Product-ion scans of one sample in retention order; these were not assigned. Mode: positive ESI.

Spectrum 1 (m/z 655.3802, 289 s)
# mass|relative abundance
442.267|100.0
472.259|96.9
359.172|94.8
571.326|82.9
246.088|66.0
212.102|57.5
440.291|37.5
572.333|33.2
345.158|28.9
622.354|28.9
325.184|28.8
458.241|28.7
526.306|25.1
473.259|23.2

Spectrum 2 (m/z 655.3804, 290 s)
# mass|relative abundance
442.266|100.0
359.173|87.7
571.328|60.4
472.259|59.1
246.090|47.3
212.104|38.5
509.268|30.2
325.186|28.3
443.266|27.4
622.352|23.5
458.242|21.6
86.096|20.5
572.329|20.3
473.265|19.4

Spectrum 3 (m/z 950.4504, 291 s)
# mass|relative abundance
950.448|100.0
229.149|17.1
334.125|13.8
899.482|10.1
903.173|9.4
777.401|9.0
806.852|8.7
879.407|8.6
231.169|8.5
818.353|8.1
947.460|8.0
521.284|8.0
686.837|8.0
253.088|7.9

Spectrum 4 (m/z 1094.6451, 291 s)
# mass|relative abundance
1094.645|100.0
866.491|16.7
496.310|12.3
656.356|10.8
867.503|9.1
666.414|8.6
439.286|7.7
229.153|7.4
497.295|6.5
1076.627|5.6
527.306|4.7
237.124|4.6
667.422|4.3
197.129|4.2

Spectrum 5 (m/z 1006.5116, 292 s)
# mass|relative abundance
1006.513|100.0
546.292|11.5
263.099|8.3
879.852|8.0
751.655|7.6
873.613|6.7
923.462|6.3
634.324|6.1
704.420|6.1
757.702|6.1
847.380|6.1
342.232|5.9
500.296|5.7
806.863|5.6

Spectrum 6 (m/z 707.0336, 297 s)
# mass|relative abundance
229.154|100.0
243.132|24.1
230.160|17.6
345.158|17.4
261.142|17.2
704.719|16.7
202.089|15.0
120.081|14.1
211.099|11.4
373.187|11.1
564.762|11.1
234.153|10.4
704.971|10.3
349.154|10.2

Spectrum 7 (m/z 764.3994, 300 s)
# mass|relative abundance
486.233|100.0
599.308|28.9
373.145|27.6
279.169|25.5
120.079|22.3
229.154|19.1
487.219|16.8
600.312|16.2
458.242|15.5
719.402|14.8
280.171|12.5
760.490|11.7
761.438|11.3
731.396|10.6

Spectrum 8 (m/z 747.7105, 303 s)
# mass|relative abundance
747.707|100.0
246.090|37.2
603.541|20.3
703.351|15.5
333.129|14.9
480.184|14.8
202.077|14.2
605.539|14.0
720.093|13.9
558.810|13.8
742.113|13.3
488.290|12.4
229.144|12.2
258.141|11.7

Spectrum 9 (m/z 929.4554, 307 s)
# mass|relative abundance
929.456|100.0
229.153|24.6
927.509|19.3
927.943|18.3
927.459|13.6
785.411|13.4
896.439|12.6
661.048|12.0
927.072|11.9
914.369|11.4
519.336|11.2
363.182|11.1
140.064|11.0
391.182|10.8

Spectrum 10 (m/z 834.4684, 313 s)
# mass|relative abundance
834.468|100.0
450.232|34.6
519.216|24.3
322.139|19.7
577.511|17.8
662.387|17.7
824.193|14.7
563.312|14.3
825.462|12.9
775.429|12.8
663.397|11.6
612.338|11.3
779.360|11.0
589.148|10.4

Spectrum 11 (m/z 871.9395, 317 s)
# mass|relative abundance
871.938|100.0
381.174|75.7
778.414|51.7
216.095|39.4
860.936|32.9
495.270|27.9
860.439|27.6
777.900|25.9
268.135|25.3
614.314|22.8
869.455|22.2
769.904|20.0
703.023|19.8
851.436|19.7

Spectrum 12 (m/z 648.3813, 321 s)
# mass|relative abundance
229.153|100.0
217.134|22.7
230.159|18.7
598.350|15.7
202.081|9.8
485.279|9.7
315.173|9.2
357.178|8.9
218.141|7.8
585.329|7.8
640.369|7.8
623.362|7.6
599.359|7.5
231.098|6.8

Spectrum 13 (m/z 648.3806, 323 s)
# mass|relative abundance
229.155|100.0
217.133|22.4
598.350|12.2
485.268|10.8
383.233|8.1
607.317|7.1
640.361|7.1
86.098|6.7
120.082|6.3
287.166|6.3
429.244|6.2
372.188|6.0
357.181|5.9
203.077|5.8

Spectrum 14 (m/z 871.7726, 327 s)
# mass|relative abundance
871.772|100.0
345.198|15.0
373.187|14.0
260.109|13.2
203.085|12.6
175.088|10.5
806.088|6.7
776.436|6.5
870.232|6.2
703.392|6.1
504.231|5.8
757.400|5.5
832.452|5.5
804.801|5.4

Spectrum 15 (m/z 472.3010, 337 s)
# mass|relative abundance
472.306|100.0
416.306|13.7
125.025|10.3
397.266|10.1
458.777|10.1
405.250|10.0
164.071|9.9
383.001|9.4
379.113|8.9
419.752|8.3
194.107|8.1
284.922|8.1
434.161|7.8
178.040|7.7

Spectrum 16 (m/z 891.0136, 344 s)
# mass|relative abundance
229.155|100.0
627.532|50.8
629.547|28.5
628.528|22.7
581.375|15.1
630.546|11.9
230.158|11.5
631.562|11.5
175.107|11.0
891.006|11.0
776.965|10.7
861.029|10.1
120.082|10.0
618.587|9.8

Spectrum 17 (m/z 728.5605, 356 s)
# mass|relative abundance
339.288|100.0
337.272|73.4
184.070|62.0
437.184|24.5
86.094|22.7
338.274|22.3
340.288|16.0
371.216|14.4
667.487|12.9
104.106|12.8
718.418|12.4
668.590|12.2
203.108|12.1
589.539|12.0

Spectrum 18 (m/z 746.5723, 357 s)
# mass|relative abundance
605.546|100.0
606.552|35.4
184.073|35.1
603.535|30.0
604.533|25.9
743.354|15.2
697.393|12.0
129.101|10.6
361.269|10.3
183.155|9.5
172.114|9.3
283.114|8.9
265.254|8.8
541.330|8.6

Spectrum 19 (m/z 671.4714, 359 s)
# mass|relative abundance
186.124|100.0
129.102|54.2
264.266|53.0
566.427|40.3
138.054|28.4
184.075|27.7
168.067|14.8
265.273|12.5
136.073|11.6
204.083|10.9
347.225|10.5
129.066|9.5
243.132|9.2
567.438|9.0

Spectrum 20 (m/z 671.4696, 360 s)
# mass|relative abundance
129.102|100.0
186.123|97.1
566.426|47.2
671.471|43.8
184.074|32.9
435.333|15.2
548.414|14.2
264.271|13.9
453.340|12.0
138.054|10.9
538.428|8.8
187.124|8.4
130.105|8.1
299.204|7.8

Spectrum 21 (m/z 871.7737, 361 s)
# mass|relative abundance
871.772|100.0
345.195|24.1
804.759|15.9
374.190|15.8
868.968|15.3
785.421|11.5
260.125|11.1
203.091|11.0
204.087|11.0
864.811|10.2
713.450|10.1
166.088|10.0
171.111|10.0
867.395|9.9

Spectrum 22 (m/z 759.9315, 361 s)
# mass|relative abundance
184.073|100.0
274.093|79.5
366.139|51.3
204.086|46.3
520.507|39.3
168.067|37.1
292.103|33.8
367.143|19.4
521.510|18.5
138.054|17.6
264.268|17.3
256.086|14.5
197.050|13.6
293.110|10.2

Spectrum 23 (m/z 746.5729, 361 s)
# mass|relative abundance
605.550|100.0
184.072|79.3
606.547|51.5
603.538|37.0
267.264|20.5
265.250|18.2
604.539|17.8
86.097|16.7
185.078|14.4
607.558|12.5
242.147|12.4
425.218|11.4
359.258|11.3
119.089|9.9

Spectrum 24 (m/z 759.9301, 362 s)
# mass|relative abundance
274.093|100.0
366.138|86.5
184.074|68.5
520.509|54.3
204.087|35.2
292.103|29.0
367.140|25.3
502.501|18.1
264.276|14.6
521.511|14.4
138.057|13.9
168.068|13.5
265.270|13.3
577.512|12.1

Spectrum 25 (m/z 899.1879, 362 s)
# mass|relative abundance
229.154|100.0
437.187|31.4
86.097|23.8
698.433|16.9
691.870|15.9
893.521|14.9
895.464|14.6
696.779|12.5
793.457|12.0
633.218|11.9
699.383|11.6
585.327|11.4
640.374|11.4
808.150|11.3

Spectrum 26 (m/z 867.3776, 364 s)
# mass|relative abundance
453.166|100.0
454.167|29.1
455.167|10.9
604.535|5.0
603.531|4.8
437.192|4.0
605.548|3.7
415.214|3.6
521.510|3.5
219.114|2.0
452.253|2.0
453.276|2.0
265.120|1.9
456.166|1.8

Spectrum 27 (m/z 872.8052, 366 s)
# mass|relative abundance
462.341|100.0
437.190|20.3
463.344|18.6
343.195|17.5
454.169|16.2
455.167|12.7
444.324|11.7
264.266|9.2
282.278|8.6
722.404|7.9
455.219|7.8
453.163|7.5
215.140|6.6
300.287|6.4

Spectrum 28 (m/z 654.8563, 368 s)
# mass|relative abundance
437.190|100.0
565.168|14.4
343.193|13.3
415.217|12.1
438.175|11.3
187.141|10.1
242.167|9.8
362.212|9.7
452.245|8.7
276.133|8.6
608.654|8.5
215.133|8.0
453.657|8.0
120.087|8.0

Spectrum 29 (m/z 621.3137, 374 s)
# mass|relative abundance
361.273|100.0
136.075|23.9
362.274|16.3
249.158|12.9
121.102|8.4
269.226|7.8
277.152|7.5
129.053|6.6
145.104|6.6
187.150|6.1
85.069|6.1
109.104|5.9
606.806|5.8
495.227|5.7

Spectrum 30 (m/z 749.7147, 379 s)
# mass|relative abundance
605.549|100.0
361.272|76.1
606.546|53.3
184.070|40.1
607.561|24.1
392.288|23.7
277.154|20.4
611.536|18.9
746.587|14.5
249.160|13.0
747.567|11.1
366.137|10.2
747.602|10.0
464.306|9.5

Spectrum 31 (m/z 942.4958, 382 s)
# mass|relative abundance
366.138|100.0
657.240|43.0
520.503|33.6
367.137|20.8
658.242|19.3
274.089|17.7
731.280|17.2
600.567|15.4
204.086|13.7
292.098|13.2
700.578|12.6
569.216|12.0
293.103|11.5
925.682|10.6

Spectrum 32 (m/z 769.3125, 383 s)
# mass|relative abundance
184.073|100.0
447.133|26.0
630.565|19.3
204.087|18.7
505.135|18.0
629.550|16.2
343.089|15.9
187.147|15.5
438.205|14.9
207.999|14.0
274.094|13.4
521.521|12.8
631.564|12.7
675.365|12.2

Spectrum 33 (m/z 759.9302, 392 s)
# mass|relative abundance
184.073|100.0
274.090|67.5
366.139|36.7
204.085|33.7
520.511|20.5
292.102|20.2
168.065|14.2
186.075|11.0
264.265|10.3
339.287|9.2
615.563|8.1
185.075|7.6
197.043|7.6
256.075|7.5

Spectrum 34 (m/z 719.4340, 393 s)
# mass|relative abundance
184.072|100.0
577.515|20.9
339.265|12.2
580.530|7.0
356.290|6.9
467.324|6.7
578.520|6.7
248.141|6.1
395.231|6.0
187.143|5.7
435.186|5.2
113.069|5.1
123.116|4.8
231.108|4.4

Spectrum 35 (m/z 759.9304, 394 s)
# mass|relative abundance
184.072|100.0
274.091|71.7
366.141|54.2
520.504|42.7
204.086|34.1
292.101|21.1
617.588|16.7
521.509|15.0
657.226|14.3
186.076|12.6
577.524|12.5
615.559|11.8
420.317|11.6
256.084|9.8

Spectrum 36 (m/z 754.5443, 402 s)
# mass|relative abundance
754.541|100.0
382.270|31.8
361.273|24.4
495.349|19.7
260.196|16.8
282.279|16.4
467.356|10.4
392.296|9.4
613.553|8.4
363.290|8.3
611.537|8.3
268.224|7.4
383.276|7.0
337.274|6.4

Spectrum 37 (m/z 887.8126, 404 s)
# mass|relative abundance
627.535|100.0
628.533|46.8
629.550|33.9
341.308|15.4
454.290|13.5
630.548|11.4
476.264|10.8
548.541|10.3
625.507|8.7
885.548|8.2
403.204|6.5
300.287|5.9
257.126|5.4
301.287|5.0

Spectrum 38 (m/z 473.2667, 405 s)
# mass|relative abundance
433.232|100.0
415.220|20.1
313.271|14.4
467.211|3.5
145.997|3.3
308.944|3.2
449.189|3.0
195.003|2.6
335.255|2.5
314.272|2.5
433.457|2.4
346.957|2.3
164.007|2.2
434.237|2.1

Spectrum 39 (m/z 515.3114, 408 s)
# mass|relative abundance
459.247|100.0
104.107|22.9
313.268|8.0
515.309|6.2
146.982|4.5
478.318|4.5
460.247|3.9
485.774|3.4
475.212|3.4
339.292|2.3
513.270|2.0
334.234|1.8
149.059|1.7
479.339|1.7

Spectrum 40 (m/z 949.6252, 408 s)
# mass|relative abundance
496.337|100.0
518.324|46.7
497.344|42.9
339.291|40.9
519.316|14.2
340.292|13.5
498.338|10.5
91.046|8.9
629.539|8.9
184.070|8.6
876.736|8.5
823.948|7.6
204.088|7.3
450.180|7.3

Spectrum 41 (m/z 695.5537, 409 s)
# mass|relative abundance
312.288|100.0
695.552|80.6
302.197|18.1
339.284|15.4
595.463|15.2
184.172|13.8
338.301|7.9
313.282|6.1
184.073|5.7
514.458|5.7
392.868|5.6
394.368|5.5
201.129|5.3
252.913|5.3

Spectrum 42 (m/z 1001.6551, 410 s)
# mass|relative abundance
522.353|100.0
184.072|47.9
523.356|32.9
339.288|16.8
518.328|9.0
480.306|6.1
283.132|5.5
187.141|5.2
524.359|4.8
414.163|4.7
366.135|4.6
136.074|3.9
544.349|3.8
264.270|3.7

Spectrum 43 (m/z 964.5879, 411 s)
# mass|relative abundance
339.290|100.0
340.295|32.1
480.301|26.5
522.352|17.4
184.071|15.0
481.303|12.0
341.294|11.4
337.276|10.7
544.335|8.8
482.357|7.9
274.088|7.7
523.356|7.5
440.304|6.8
393.250|6.7

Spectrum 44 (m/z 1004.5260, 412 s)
# mass|relative abundance
522.353|100.0
523.359|37.4
480.309|30.6
414.159|17.4
283.128|13.4
184.073|12.5
136.074|9.4
705.583|6.8
340.291|6.5
462.290|6.3
513.240|6.3
518.333|6.2
296.120|6.0
514.241|5.7

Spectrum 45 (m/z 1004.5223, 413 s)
# mass|relative abundance
480.306|100.0
522.351|35.1
481.312|17.1
482.360|10.9
524.279|10.3
414.171|8.6
528.302|7.0
523.353|6.6
283.123|6.5
462.299|6.4
1004.516|5.3
524.362|5.0
525.281|5.0
703.558|4.9

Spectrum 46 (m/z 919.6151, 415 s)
# mass|relative abundance
482.359|100.0
480.306|72.4
339.287|37.8
438.297|27.0
483.363|25.1
481.311|21.0
462.295|15.1
440.309|13.0
340.291|11.1
504.339|10.0
439.298|6.8
484.362|6.1
463.297|4.3
441.316|3.8

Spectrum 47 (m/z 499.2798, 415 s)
# mass|relative abundance
459.245|100.0
184.072|38.9
441.240|29.0
475.208|26.6
496.333|20.3
339.289|16.5
361.269|15.4
482.358|14.7
104.106|12.2
493.214|11.2
476.214|10.7
460.248|10.3
470.282|10.2
483.365|10.2

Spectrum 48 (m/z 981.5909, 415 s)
# mass|relative abundance
504.341|100.0
544.337|73.0
502.286|45.8
482.358|44.5
505.345|36.3
522.352|20.1
978.720|15.2
483.359|12.1
545.340|11.5
438.294|11.4
104.109|9.4
448.268|8.7
361.269|7.9
445.280|7.8

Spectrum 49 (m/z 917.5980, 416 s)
# mass|relative abundance
482.359|100.0
480.307|49.8
438.295|28.5
339.288|24.4
483.363|20.2
462.297|10.6
481.309|10.5
340.290|5.7
439.302|5.5
104.107|4.9
544.340|2.5
420.287|2.5
484.359|2.1
266.286|1.9

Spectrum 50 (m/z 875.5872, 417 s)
# mass|relative abundance
438.296|100.0
439.300|25.1
184.072|14.6
284.298|9.0
420.284|7.0
266.283|5.8
440.301|4.9
544.337|4.2
522.357|2.5
421.285|2.4
395.258|2.4
285.297|2.2
267.286|2.0
198.054|2.0

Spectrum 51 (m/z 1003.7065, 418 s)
# mass|relative abundance
522.353|100.0
480.344|90.3
523.359|38.2
482.357|35.4
1001.685|24.6
481.347|21.1
104.107|13.5
184.072|11.9
1003.701|11.0
483.364|8.8
544.333|7.6
504.345|5.2
414.167|5.1
524.360|4.8

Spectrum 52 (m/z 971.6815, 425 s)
# mass|relative abundance
508.374|100.0
509.379|27.5
510.355|10.5
506.360|7.9
464.310|6.4
104.106|3.8
508.276|3.7
507.355|3.2
488.306|2.6
530.359|2.5
365.306|2.3
511.359|2.2
628.592|1.8
264.263|1.8

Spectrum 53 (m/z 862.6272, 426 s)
# mass|relative abundance
520.506|100.0
264.269|92.4
603.532|34.5
521.508|34.5
604.541|27.7
265.269|22.7
502.495|18.8
844.616|16.9
605.554|16.1
464.311|15.0
530.358|14.4
845.621|11.5
503.505|11.2
522.522|11.1

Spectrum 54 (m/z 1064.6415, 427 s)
# mass|relative abundance
464.313|100.0
465.315|25.7
466.331|13.7
446.302|5.9
520.511|4.3
467.327|3.6
521.509|3.4
204.084|3.1
310.313|2.0
583.339|1.9
198.058|1.6
548.368|1.5
508.364|1.4
138.053|1.4

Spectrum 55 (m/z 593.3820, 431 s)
# mass|relative abundance
382.265|100.0
200.138|35.8
544.337|31.8
211.204|31.1
268.224|31.1
545.330|24.1
467.354|23.5
577.121|22.4
451.337|19.5
104.108|19.3
590.330|18.4
172.070|17.9
404.224|15.3
488.320|15.0

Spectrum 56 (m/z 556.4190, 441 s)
# mass|relative abundance
312.289|100.0
255.232|29.1
313.293|17.4
556.420|16.2
102.092|11.1
123.117|9.3
272.256|7.3
124.116|5.0
314.292|4.5
137.057|4.3
394.367|3.5
180.110|3.4
178.066|3.0
369.234|3.0

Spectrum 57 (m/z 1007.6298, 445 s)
# mass|relative abundance
482.323|100.0
524.367|49.6
341.305|22.8
483.327|17.5
525.371|14.8
464.312|13.8
526.296|6.7
342.308|6.4
465.315|6.2
526.366|4.1
421.264|4.0
184.071|3.8
343.309|2.8
283.129|2.5

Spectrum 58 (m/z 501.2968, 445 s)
# mass|relative abundance
461.262|100.0
443.252|16.0
341.305|10.7
462.265|7.4
361.274|6.5
477.225|6.2
195.000|3.7
381.296|3.2
342.308|2.6
495.249|2.3
145.999|2.1
341.269|1.9
346.957|1.8
363.287|1.8

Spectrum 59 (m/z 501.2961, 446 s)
# mass|relative abundance
461.264|100.0
361.271|24.8
443.250|14.6
341.304|8.9
462.260|7.2
269.223|4.9
363.281|4.9
362.282|4.8
133.105|3.8
495.239|3.5
381.296|3.5
342.302|3.2
485.345|3.1
359.206|2.8

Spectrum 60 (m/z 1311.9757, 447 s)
# mass|relative abundance
524.368|100.0
525.370|29.5
1311.971|27.7
1309.967|14.4
546.356|6.6
788.613|5.7
786.600|5.2
184.073|4.8
526.369|4.5
789.612|3.9
366.140|2.6
787.594|2.3
612.415|1.8
1308.926|1.6

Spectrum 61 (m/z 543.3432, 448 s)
# mass|relative abundance
487.276|100.0
104.106|19.7
488.280|10.3
341.302|8.3
543.347|4.4
506.355|3.9
353.305|3.1
342.300|2.7
146.985|2.5
513.854|2.4
104.135|2.3
480.485|2.2
256.273|1.9
529.371|1.6

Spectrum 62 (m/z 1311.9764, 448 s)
# mass|relative abundance
524.368|100.0
1311.967|23.8
366.134|18.0
788.615|16.1
546.359|13.3
525.377|12.2
1309.962|7.1
790.554|5.3
1310.228|4.5
790.607|4.1
786.577|4.1
184.073|3.5
526.318|3.5
1125.930|3.3

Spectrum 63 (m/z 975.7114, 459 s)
# mass|relative abundance
510.389|100.0
508.373|60.4
511.394|33.1
509.374|19.2
512.395|7.4
104.106|4.9
466.324|4.6
510.294|3.1
510.493|3.0
632.625|2.8
532.368|1.9
184.074|1.4
633.632|1.3
513.397|1.2

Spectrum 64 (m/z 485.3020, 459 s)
# mass|relative abundance
445.266|100.0
176.991|22.5
427.257|8.6
446.264|7.2
294.312|5.4
310.305|4.7
283.109|4.3
341.301|4.0
479.244|4.0
225.078|3.2
347.295|3.1
365.302|2.9
129.055|2.8
195.003|2.8

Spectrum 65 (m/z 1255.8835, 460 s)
# mass|relative abundance
788.613|100.0
466.328|95.1
605.550|60.4
789.621|54.4
184.071|46.3
786.592|27.1
790.555|26.9
790.620|26.7
606.553|24.6
508.370|24.2
510.385|22.7
467.327|19.7
185.076|13.9
787.602|13.6

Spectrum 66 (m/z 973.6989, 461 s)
# mass|relative abundance
508.374|100.0
510.392|59.0
509.375|34.3
511.394|12.2
264.268|10.1
632.627|8.7
629.599|6.9
184.076|6.5
104.109|5.9
240.099|5.1
631.620|5.0
650.645|4.8
628.615|4.7
186.076|3.4

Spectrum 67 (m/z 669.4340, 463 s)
# mass|relative abundance
168.065|100.0
138.055|95.8
204.087|62.5
366.135|49.7
264.265|37.1
630.617|23.9
612.613|18.3
631.616|16.6
144.070|15.3
367.138|15.1
169.068|14.6
610.598|13.5
574.910|10.5
337.187|10.2

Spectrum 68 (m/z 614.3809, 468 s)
# mass|relative abundance
138.055|100.0
204.089|61.8
186.077|50.8
366.144|43.1
264.267|43.0
520.504|41.2
168.064|28.2
502.496|13.7
247.178|12.3
126.061|10.5
257.139|9.4
550.793|9.2
426.297|8.9
503.513|8.9

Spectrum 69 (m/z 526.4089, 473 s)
# mass|relative abundance
312.288|100.0
255.231|62.7
313.292|15.9
256.234|13.7
184.073|12.6
123.117|11.4
338.305|10.4
102.092|10.4
526.405|10.3
341.307|7.5
104.107|3.9
314.291|3.9
115.039|3.7
394.363|3.4

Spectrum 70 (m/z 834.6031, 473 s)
# mass|relative abundance
184.073|100.0
577.516|21.5
834.601|14.8
361.271|14.7
575.506|13.0
578.525|8.3
185.077|8.0
576.521|7.3
186.077|5.3
362.276|5.1
653.558|4.7
197.120|4.0
446.344|3.9
121.102|3.5

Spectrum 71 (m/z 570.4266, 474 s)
# mass|relative abundance
237.158|100.0
181.096|40.9
385.211|35.5
329.149|34.8
441.274|33.3
219.173|19.8
386.213|14.0
238.162|7.1
442.278|7.0
293.222|6.2
182.100|6.0
330.161|5.2
149.059|4.8
330.150|3.9

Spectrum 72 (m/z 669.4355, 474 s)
# mass|relative abundance
138.055|100.0
264.268|99.9
204.086|94.4
168.066|93.8
366.139|68.6
630.618|54.8
186.076|36.3
631.624|33.1
265.272|19.0
282.277|15.3
612.598|14.9
614.620|14.3
126.056|13.5
205.091|13.4

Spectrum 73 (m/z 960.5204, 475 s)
# mass|relative abundance
237.122|100.0
120.080|25.8
956.034|22.5
791.926|16.3
881.489|13.5
881.826|13.2
704.285|12.5
881.434|12.4
890.490|12.3
782.380|12.1
555.263|11.7
238.127|11.4
955.537|11.0
843.444|10.9

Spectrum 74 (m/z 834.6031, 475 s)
# mass|relative abundance
184.072|100.0
361.265|14.4
577.514|14.3
834.597|12.2
576.508|9.6
575.499|9.0
389.298|6.9
362.272|6.5
578.520|6.1
653.548|5.7
337.278|5.4
123.118|5.1
776.578|4.9
340.321|4.8

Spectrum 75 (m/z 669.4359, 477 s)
# mass|relative abundance
204.085|100.0
630.612|76.3
138.053|67.4
168.067|63.5
366.137|57.5
264.268|56.4
186.075|36.3
612.607|25.4
265.270|22.5
631.620|13.8
282.273|10.1
205.086|8.4
483.407|7.3
614.603|6.9

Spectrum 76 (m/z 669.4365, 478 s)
# mass|relative abundance
204.086|100.0
630.615|90.7
168.066|86.8
264.267|78.8
138.055|65.7
631.614|61.7
366.139|60.6
186.078|25.8
612.602|24.1
367.143|20.7
282.272|17.1
613.610|16.6
126.052|13.9
628.601|13.9

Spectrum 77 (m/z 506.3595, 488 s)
# mass|relative abundance
375.170|100.0
319.106|54.9
334.343|42.2
263.045|27.2
376.174|25.3
352.355|14.7
320.110|13.2
393.173|11.6
453.214|10.0
431.232|9.9
335.344|7.4
375.235|5.7
109.025|5.5
123.118|4.8

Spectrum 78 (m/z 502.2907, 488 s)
# mass|relative abundance
375.169|100.0
319.108|50.0
263.047|34.3
376.173|29.5
431.234|21.3
432.243|10.1
393.183|6.5
362.280|6.3
97.063|5.4
179.110|5.3
181.144|5.2
137.092|5.0
162.093|4.9
173.136|4.9

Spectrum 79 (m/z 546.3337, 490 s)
# mass|relative abundance
375.172|100.0
319.109|39.0
431.233|31.9
432.231|18.6
376.171|13.2
372.362|11.9
487.297|9.3
373.359|5.6
184.068|5.0
102.095|4.7
263.049|4.7
391.366|4.6
209.084|3.9
95.098|3.8

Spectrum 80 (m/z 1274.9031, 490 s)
# mass|relative abundance
788.615|100.0
786.599|65.0
787.600|42.3
789.616|41.6
184.073|40.5
784.578|14.7
790.615|11.6
732.550|11.5
785.581|10.4
605.552|6.1
791.611|5.1
790.554|4.8
773.621|4.7
733.558|4.3

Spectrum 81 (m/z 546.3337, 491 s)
# mass|relative abundance
375.170|100.0
319.109|35.3
431.232|27.6
376.175|24.0
263.046|6.3
487.296|6.0
320.106|4.2
184.074|3.8
432.234|3.7
372.359|3.1
393.187|3.0
390.366|2.6
509.280|2.6
391.369|2.0

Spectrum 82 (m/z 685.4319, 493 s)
# mass|relative abundance
184.073|100.0
685.432|86.9
125.002|6.7
509.274|5.1
553.349|3.6
195.097|3.1
608.395|3.1
497.257|2.9
553.323|2.7
341.332|2.5
552.322|2.4
277.212|2.3
415.045|2.3
609.391|2.2

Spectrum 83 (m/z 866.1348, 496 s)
# mass|relative abundance
603.531|100.0
866.129|62.9
605.547|50.0
604.535|41.0
184.073|14.1
606.552|13.4
520.510|12.8
521.507|8.5
366.143|7.7
607.546|7.1
540.541|7.0
844.609|6.1
520.467|5.2
523.385|5.2

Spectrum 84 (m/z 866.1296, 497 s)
# mass|relative abundance
603.530|100.0
605.549|56.4
604.543|36.3
606.558|29.8
866.132|21.4
607.562|9.4
184.073|8.7
520.516|8.7
521.514|8.4
339.290|5.9
863.615|5.7
583.326|4.7
603.628|4.7
366.144|4.6

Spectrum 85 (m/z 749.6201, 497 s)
# mass|relative abundance
184.073|100.0
361.274|15.6
605.547|15.4
185.075|9.0
606.551|9.0
611.536|5.1
392.291|4.8
359.257|3.0
749.612|2.9
389.309|2.5
604.540|2.4
307.300|2.3
746.600|2.1
607.551|2.0

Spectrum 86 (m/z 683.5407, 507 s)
# mass|relative abundance
495.269|100.0
353.267|69.5
184.072|66.1
607.384|65.9
608.396|64.2
551.330|54.7
496.268|42.2
439.202|36.3
663.459|31.8
552.323|25.8
664.448|20.4
109.097|17.5
296.705|17.3
440.207|16.8

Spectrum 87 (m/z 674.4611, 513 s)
# mass|relative abundance
184.072|100.0
323.183|56.2
267.122|31.2
433.182|24.0
471.238|20.0
527.292|10.5
415.167|9.3
313.268|9.0
434.187|8.4
266.268|7.9
545.302|6.1
324.190|6.0
611.491|5.5
364.275|5.5

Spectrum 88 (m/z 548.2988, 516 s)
# mass|relative abundance
119.085|100.0
263.125|23.8
133.064|18.3
135.077|11.3
120.090|8.2
85.030|4.6
124.996|3.5
431.222|3.5
181.096|3.3
367.307|3.3
159.117|3.2
184.067|3.2
107.085|3.1
250.253|3.1

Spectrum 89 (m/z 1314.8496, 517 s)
# mass|relative abundance
784.582|100.0
788.614|41.5
785.587|37.7
786.594|32.2
184.073|27.4
787.595|18.5
780.554|16.2
781.551|11.9
789.615|9.5
564.442|6.2
782.555|5.9
758.574|3.3
783.572|3.1
787.664|3.0

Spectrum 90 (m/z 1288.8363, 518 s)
# mass|relative abundance
758.566|100.0
759.569|55.8
184.072|27.8
760.575|23.6
762.607|8.5
780.558|7.7
761.597|5.8
366.145|4.9
564.443|4.5
784.580|4.4
772.636|3.7
185.074|3.5
785.579|3.3
367.152|3.2

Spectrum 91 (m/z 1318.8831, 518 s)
# mass|relative abundance
788.617|100.0
784.577|62.4
789.620|54.3
758.578|33.0
786.591|31.1
184.071|25.0
785.587|21.0
759.568|17.2
780.545|15.7
564.433|15.5
792.581|12.6
366.131|11.9
807.565|11.1
184.092|10.5

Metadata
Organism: Homo sapiens
MS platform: maXis
Sample: method: Bruker maXis Impact II, C18 reversed-phase LC-MS/MS; extract: ethyl acetate and methanol; clinical group: cystic fibrosis; material: sputum
Project: Longitudinal CF Sputum Samples
Accession: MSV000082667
